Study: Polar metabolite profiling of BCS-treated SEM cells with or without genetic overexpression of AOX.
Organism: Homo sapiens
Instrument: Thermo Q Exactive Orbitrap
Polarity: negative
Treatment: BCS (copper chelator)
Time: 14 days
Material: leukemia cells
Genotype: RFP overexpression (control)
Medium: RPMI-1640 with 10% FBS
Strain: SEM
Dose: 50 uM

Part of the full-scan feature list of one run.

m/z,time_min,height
166.054,0.10,4.6e5
75.009,0.34,1.2e6
166.054,0.50,4.6e5
80.965,0.69,3.4e5
93.019,0.88,7.3e4
194.906,0.91,4.9e5
272.883,0.93,1.6e5
195.906,0.93,7.3e4
166.054,0.98,4.4e5
75.009,1.18,1.1e6
166.054,1.18,4.7e5
93.019,1.26,6.8e4
166.054,1.42,4.7e5
93.019,1.60,6.7e4
867.522,1.68,2.0e5
866.513,1.68,1.5e5
821.536,1.68,8.3e4
820.525,1.68,8.1e4
647.249,1.70,8.8e4
747.521,1.70,7.4e5
775.556,1.70,4.1e5
865.509,1.70,2.8e5
465.304,1.70,2.6e5
534.301,1.70,2.6e5
819.522,1.70,1.6e5
773.539,1.70,1.5e5
619.218,1.70,1.2e5
769.508,1.70,1.1e5
868.527,1.70,8.0e4
581.372,1.70,7.7e4
843.524,1.70,7.6e4
648.253,1.70,6.7e4
484.305,1.72,1.1e6
883.540,1.73,1.2e6
810.533,1.73,9.4e5
786.534,1.73,8.8e5
836.551,1.73,8.4e5
834.533,1.73,7.8e5
838.567,1.73,7.5e5
812.547,1.73,4.2e5
98.398,1.73,4.2e5
857.525,1.73,2.9e5
98.509,1.73,2.3e5
774.536,1.73,2.2e5
862.561,1.73,2.1e5
473.282,1.73,2.0e5
456.275,1.73,1.6e5
435.312,1.73,1.4e5
98.396,1.73,1.4e5
353.217,1.73,9.7e4
273.127,1.73,8.7e4
626.273,1.75,4.9e5
393.769,1.75,4.4e5
463.264,1.75,8.9e4
790.556,1.75,8.0e5
760.519,1.75,8.0e5
884.543,1.75,6.1e5
434.309,1.75,5.3e5
888.569,1.75,5.0e5
861.557,1.75,3.9e5
863.572,1.75,3.5e5
314.168,1.75,2.7e5
87.619,1.75,2.3e5
777.566,1.75,1.3e5
668.284,1.75,8.4e4
312.291,1.77,1.2e6
282.280,1.77,3.5e5
735.175,1.77,1.2e6
750.550,1.77,1.2e6
742.542,1.77,9.7e5
749.194,1.77,9.1e5
183.011,1.77,8.8e5
748.533,1.77,8.5e5
721.160,1.77,7.8e5
298.943,1.77,7.5e5
327.191,1.77,6.0e5
438.991,1.77,5.1e5
328.286,1.77,4.5e5
323.169,1.77,4.1e5
265.148,1.77,3.2e5
738.511,1.77,3.1e5
410.001,1.77,1.9e5
394.007,1.79,4.0e5
269.248,1.79,3.3e5
341.179,1.79,1.7e5
325.152,1.79,1.4e5
764.529,1.80,1.2e6
94.114,1.80,6.4e5
744.557,1.80,6.0e5
309.153,1.80,6.0e5
456.964,1.80,5.5e5
257.989,1.80,5.4e5
716.527,1.80,3.8e5
337.012,1.80,3.5e5
341.060,1.80,2.8e5
339.164,1.80,2.4e5
108.003,1.80,2.3e5
722.163,1.80,2.3e5
325.148,1.80,2.2e5
285.270,1.80,1.8e5
276.987,1.82,1.3e6
275.979,1.82,1.0e6
447.135,1.82,9.5e5
426.988,1.82,7.1e5
281.249,1.82,6.7e5
295.137,1.82,3.5e5
485.991,1.82,2.5e5
486.940,1.82,1.8e5
391.024,1.82,1.1e6
259.984,1.82,9.7e5
151.981,1.82,9.6e5
818.560,1.82,9.0e5
305.019,1.82,8.1e5
185.969,1.82,7.3e5
382.999,1.82,6.5e5
94.753,1.82,6.0e5
871.596,1.82,5.3e5
168.966,1.82,5.3e5
851.005,1.82,4.2e5
241.217,1.82,3.6e5
844.576,1.82,3.4e5
843.565,1.82,3.2e5
150.014,1.82,3.1e5
135.986,1.82,3.1e5
289.024,1.82,2.6e5
327.163,1.82,2.5e5
288.015,1.82,2.4e5
106.995,1.82,2.3e5
253.217,1.82,1.8e5
262.988,1.82,1.8e5
227.202,1.84,8.4e5
224.002,1.84,8.4e5
316.011,1.84,1.9e5
850.006,1.85,1.3e6
870.592,1.85,9.7e5
868.577,1.85,8.9e5
244.008,1.85,8.2e5
847.596,1.85,8.0e5
842.561,1.85,7.3e5
420.033,1.85,6.6e5
336.014,1.85,6.4e5
105.751,1.85,5.7e5
290.990,1.85,5.5e5
123.999,1.85,5.0e5
352.981,1.85,4.7e5
815.032,1.85,3.6e5
122.991,1.85,3.5e5
794.556,1.85,3.4e5
225.010,1.85,3.4e5
878.977,1.85,3.4e5
94.226,1.85,2.8e5
872.603,1.85,2.4e5
184.961,1.85,2.1e5
110.991,1.85,1.6e5
426.996,1.87,6.8e5
846.593,1.87,1.3e6
798.252,1.87,7.2e5
848.608,1.87,7.1e5
365.990,1.87,6.1e5
336.021,1.87,5.9e5
239.129,1.87,5.4e5
318.998,1.87,5.0e5
793.547,1.87,4.8e5
383.007,1.87,4.5e5
205.160,1.87,4.3e5
223.028,1.87,4.2e5
363.978,1.87,4.1e5
179.017,1.87,3.8e5
153.992,1.87,3.7e5
310.174,1.87,2.6e5
271.228,1.87,2.6e5
257.175,1.87,2.5e5
819.563,1.87,2.3e5
229.986,1.87,2.0e5
164.989,1.87,2.0e5
261.149,1.87,1.2e5
792.543,1.90,8.9e5
212.002,1.90,7.9e5
393.022,1.90,7.3e5
239.060,1.90,5.3e5
193.008,1.90,4.5e5
423.226,1.90,3.8e5
210.041,1.90,3.0e5
213.186,1.90,2.9e5
277.145,1.90,2.6e5
277.181,1.90,2.3e5
252.481,1.90,2.0e5
395.165,1.90,1.9e5
275.006,1.90,1.8e5
283.191,1.90,1.7e5
269.212,1.90,1.7e5
376.251,1.90,1.5e5
241.181,1.90,1.3e5
456.972,1.91,9.7e5
269.139,1.91,5.3e5
199.170,1.92,1.1e6
349.978,1.92,7.5e5
458.970,1.92,4.6e5
332.974,1.92,3.2e5
503.972,1.92,3.0e5
822.584,1.92,2.5e5
345.098,1.92,2.0e5
81.046,1.92,1.8e5
267.160,1.92,1.4e5
617.477,1.92,1.0e5
227.997,1.92,9.9e4
439.112,1.92,9.6e4
247.170,1.92,8.6e4
528.273,1.94,2.1e5
673.485,1.94,1.0e5
763.566,1.94,1.4e6
185.155,1.94,5.5e5
551.957,1.94,3.5e5
639.901,1.94,3.5e5
765.573,1.94,2.7e5
211.134,1.94,2.6e5
761.551,1.94,1.5e5
402.021,1.94,1.4e5
469.366,1.94,1.3e5
257.981,1.94,1.3e5
285.207,1.94,1.2e5
504.976,1.94,1.1e5
321.001,1.94,1.1e5
335.223,1.94,1.0e5
154.004,1.94,9.3e4
887.563,1.94,8.4e4
746.564,1.94,8.2e4
491.093,1.94,8.2e4
378.023,1.94,7.8e4
258.007,1.96,4.8e5
249.150,1.96,2.7e5
354.102,1.96,2.0e5
356.118,1.96,1.1e5
307.155,1.96,9.2e4
764.569,1.97,6.5e5
860.616,1.97,3.6e5
616.474,1.97,2.6e5
216.124,1.97,2.6e5
253.144,1.97,2.5e5
499.099,1.97,2.2e5
213.150,1.97,2.2e5
575.995,1.97,1.6e5
700.532,1.97,1.3e5
255.160,1.97,1.3e5
240.033,1.97,1.1e5
251.165,1.97,1.0e5
215.129,1.97,9.3e4
159.066,1.97,9.0e4
221.155,1.97,9.0e4
280.983,1.97,8.8e4
183.139,1.97,8.3e4
395.020,1.97,8.3e4
282.252,1.97,7.3e4
295.155,1.97,7.3e4
714.511,1.97,6.4e4
226.181,1.99,4.2e5
332.984,1.99,3.1e5
376.973,1.99,3.0e5
500.277,1.99,2.5e5
262.064,1.99,2.1e5
209.155,1.99,1.3e5
485.084,1.99,1.2e5
795.561,1.99,1.1e5
515.990,1.99,1.1e5
187.134,1.99,1.0e5
477.080,1.99,9.3e4
264.061,1.99,8.6e4
778.581,1.99,8.6e4
386.934,1.99,8.1e4
307.213,1.99,8.0e4
351.988,1.99,8.0e4
823.590,1.99,7.9e4
281.139,1.99,7.3e4
862.623,1.99,7.2e4
376.991,1.99,6.9e4
269.175,1.99,6.9e4
273.478,1.99,6.6e4
255.124,1.99,6.4e4
480.309,2.01,1.4e5
354.962,2.02,5.2e5
169.123,2.02,8.7e4
478.293,2.02,8.2e4
227.038,2.02,7.9e4
437.267,2.02,7.4e4
295.987,2.02,6.5e4
270.207,2.04,6.6e5
498.289,2.04,4.4e5
241.144,2.04,1.3e5
301.011,2.04,1.1e5
240.160,2.04,8.0e4
212.012,2.04,8.6e5
584.358,2.04,3.6e5
221.082,2.04,2.5e5
167.038,2.04,2.1e5
149.009,2.04,1.9e5
88.004,2.04,1.7e5
199.134,2.04,1.5e5
163.113,2.04,1.3e5
153.092,2.04,1.3e5
155.108,2.04,1.1e5
256.155,2.04,8.7e4
303.947,2.06,8.8e4
279.044,2.07,3.9e5
201.113,2.07,3.8e5
482.254,2.07,2.9e5
177.092,2.07,2.8e5
166.040,2.07,1.7e5
149.097,2.07,1.5e5
582.342,2.07,1.2e5
74.007,2.07,1.1e5
125.097,2.07,7.8e4
166.044,2.07,7.1e4
229.959,2.09,1.4e5
323.034,2.09,1.4e5
249.170,2.09,9.0e4
282.020,2.09,6.3e4
256.192,2.09,2.4e5
318.968,2.09,1.8e5
344.027,2.09,1.7e5
471.069,2.09,1.5e5
362.957,2.09,1.2e5
215.165,2.09,1.0e5
211.098,2.09,9.2e4
255.113,2.09,8.5e4
272.186,2.09,8.0e4
96.977,2.09,7.8e4
446.897,2.09,7.3e4
409.236,2.09,6.2e4
556.327,2.11,2.3e5
482.756,2.11,1.5e5
463.064,2.11,7.4e4
214.018,2.12,4.5e5
214.181,2.12,2.2e5
184.020,2.12,1.8e5
168.984,2.12,1.6e5
170.985,2.12,1.0e5
155.071,2.12,1.0e5
127.113,2.12,9.2e4
263.023,2.12,7.6e4
113.061,2.12,6.4e4
465.018,2.14,9.8e4
239.140,2.14,7.3e4
197.996,2.14,7.4e5
154.006,2.14,1.5e5
161.009,2.14,1.5e5
199.097,2.14,1.4e5
141.092,2.14,1.3e5
307.112,2.14,1.3e5
349.992,2.14,8.8e4
227.129,2.14,8.2e4
728.562,2.14,6.6e4
393.981,2.16,6.7e5
182.038,2.17,4.9e5
438.991,2.17,2.4e5
185.118,2.17,2.1e5
224.039,2.17,2.1e5
264.159,2.17,1.7e5
225.149,2.17,1.6e5
136.040,2.17,1.4e5
182.009,2.17,1.4e5
346.051,2.17,1.1e5
517.988,2.17,1.1e5
213.023,2.17,1.0e5
169.098,2.17,9.6e4
268.028,2.17,9.0e4
717.530,2.17,7.2e4
225.991,2.17,7.2e4
103.040,2.17,6.6e4
278.152,2.17,6.5e4
302.061,2.17,6.5e4
285.218,2.19,1.9e5
289.932,2.19,1.0e5
394.965,2.19,1.2e6
448.307,2.19,4.6e5
257.981,2.19,3.0e5
184.017,2.19,1.8e5
187.098,2.19,1.4e5
243.174,2.19,1.2e5
172.958,2.19,1.2e5
321.001,2.19,1.1e5
241.192,2.19,8.7e4
153.023,2.22,1.4e6
295.898,2.22,4.0e5
413.064,2.22,3.5e5
366.063,2.22,3.2e5
312.055,2.22,3.1e5
322.073,2.22,1.9e5
297.895,2.22,1.7e5
449.310,2.22,1.7e5
170.028,2.22,6.3e4
681.046,2.24,1.2e5
415.009,2.24,7.1e4
268.064,2.24,1.4e5
551.940,2.24,6.6e4
114.019,2.24,6.2e4
547.952,2.27,4.2e5
561.969,2.27,2.9e5
178.999,2.27,2.2e5
148.988,2.27,1.8e5
145.087,2.27,1.8e5
